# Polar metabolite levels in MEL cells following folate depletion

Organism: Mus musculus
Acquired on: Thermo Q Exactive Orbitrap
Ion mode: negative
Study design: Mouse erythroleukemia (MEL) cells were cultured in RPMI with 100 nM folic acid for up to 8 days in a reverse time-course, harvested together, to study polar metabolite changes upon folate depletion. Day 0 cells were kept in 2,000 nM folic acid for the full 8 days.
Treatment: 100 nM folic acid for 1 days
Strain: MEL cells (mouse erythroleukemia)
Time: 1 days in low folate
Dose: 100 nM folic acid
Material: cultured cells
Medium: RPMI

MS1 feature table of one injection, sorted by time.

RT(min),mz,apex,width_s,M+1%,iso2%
2.07,833.581,4.2e4,10,-,-
2.09,141.093,2.4e5,13,-,-
2.09,239.093,1.9e5,12,-,-
2.09,89.043,1.9e5,9,-,-
2.09,185.119,1.1e5,20,-,-
2.09,169.124,1.1e5,19,-,-
2.09,303.139,1.0e5,6,-,-
2.09,238.109,8.4e4,29,-,-
2.09,167.108,7.8e4,23,-,-
2.09,139.077,7.1e4,13,-,-
2.09,291.182,6.9e4,6,-,-
2.09,298.276,6.8e4,17,-,-
2.09,251.130,2.9e4,16,-,-
2.11,195.103,3.8e5,9,-,-
2.11,151.113,3.4e5,9,-,-
2.11,154.948,1.9e5,7,-,-
2.11,331.142,1.6e5,16,-,-
2.11,114.936,1.1e5,7,-,-
2.11,194.940,1.1e5,4,-,-
2.11,145.124,8.9e4,7,-,-
2.11,765.531,8.1e4,26,-,-
2.11,277.157,7.6e4,9,-,-
2.11,281.152,5.3e4,115,-,-
2.11,185.098,5.2e4,6,-,-
2.11,141.938,4.8e4,38,-,-
2.11,341.282,3.9e4,6,-,-
2.11,307.156,3.4e4,35,-,-
2.11,749.538,3.2e4,10,-,-
2.11,776.555,3.2e4,12,-,-
2.14,243.172,2.4e5,7,-,-
2.14,524.245,1.2e5,9,-,-
2.14,213.114,1.1e5,12,-,-
2.14,269.177,8.4e4,10,-,-
2.14,113.061,6.4e4,41,-,-
2.14,136.943,5.0e4,33,-,-
2.14,140.036,4.2e4,73,-,-
2.14,243.124,3.7e4,13,-,-
2.16,171.103,4.3e5,13,-,-
2.16,228.161,3.7e5,7,-,-
2.16,215.111,9.6e4,6,-,-
2.16,201.114,8.6e4,20,-,-
2.16,285.127,8.3e4,7,-,-
2.16,183.005,6.0e4,6,-,-
2.16,159.085,5.8e4,6,-,-
2.16,165.093,5.3e4,29,-,-
2.16,125.061,4.9e4,12,-,-
2.16,170.119,4.9e4,26,-,-
2.16,215.129,4.8e4,9,-,-
2.16,229.109,4.7e4,6,-,-
2.19,241.085,4.7e5,4,-,-
2.19,157.087,3.8e5,7,-,-
2.19,127.077,3.4e5,6,-,-
2.19,344.037,2.5e5,9,-,-
2.19,179.035,2.4e5,4,-,-
2.19,183.103,1.7e5,7,-,-
2.19,159.103,1.6e5,10,-,-
2.19,237.077,1.6e5,6,-,-
2.19,301.158,1.5e5,17,-,-
2.19,152.535,1.4e5,12,-,-
2.19,145.087,1.4e5,6,-,-
2.19,227.093,1.1e5,10,-,-
2.19,199.098,9.7e4,14,-,-
2.19,215.093,9.6e4,12,-,-
2.19,339.140,9.5e4,9,-,-
2.19,376.227,9.3e4,9,-,-
2.19,255.161,7.5e4,9,-,-
2.19,501.666,7.3e4,7,-,-
2.19,514.675,6.8e4,9,-,-
2.19,173.082,6.3e4,69,-,-
2.19,306.078,5.9e4,134,-,-
2.19,526.261,5.1e4,6,-,-
2.19,197.083,5.1e4,20,-,-
2.19,152.072,5.0e4,33,-,-
2.19,78.959,4.8e4,28,-,-
2.19,170.029,4.8e4,9,-,-
2.19,338.133,4.7e4,7,-,-
2.19,167.072,3.9e4,16,-,-
2.19,259.119,3.6e4,12,-,-
2.21,241.145,5.1e5,6,-,-
2.21,207.013,3.3e5,17,-,-
2.21,216.071,2.2e5,6,-,-
2.21,236.093,1.8e5,6,-,-
2.21,149.061,1.7e5,7,-,-
2.21,381.125,1.6e5,7,-,-
2.21,185.082,1.3e5,15,-,-
2.21,174.060,1.2e5,4,-,-
2.21,372.158,1.1e5,6,-,-
2.21,169.088,1.0e5,35,-,-
2.21,155.072,8.2e4,49,-,-
2.21,487.651,7.9e4,6,-,-
2.21,213.078,7.4e4,25,-,-
2.21,243.088,6.1e4,10,-,-
2.21,194.083,5.7e4,17,-,-
2.21,170.083,5.7e4,98,-,-
2.21,182.989,5.4e4,17,-,-
2.21,313.130,4.6e4,6,-,-
2.21,273.135,3.9e4,9,-,-
2.24,156.944,8.3e4,96,-,-
2.24,243.135,4.5e4,13,-,-
2.24,817.549,3.5e4,7,-,-
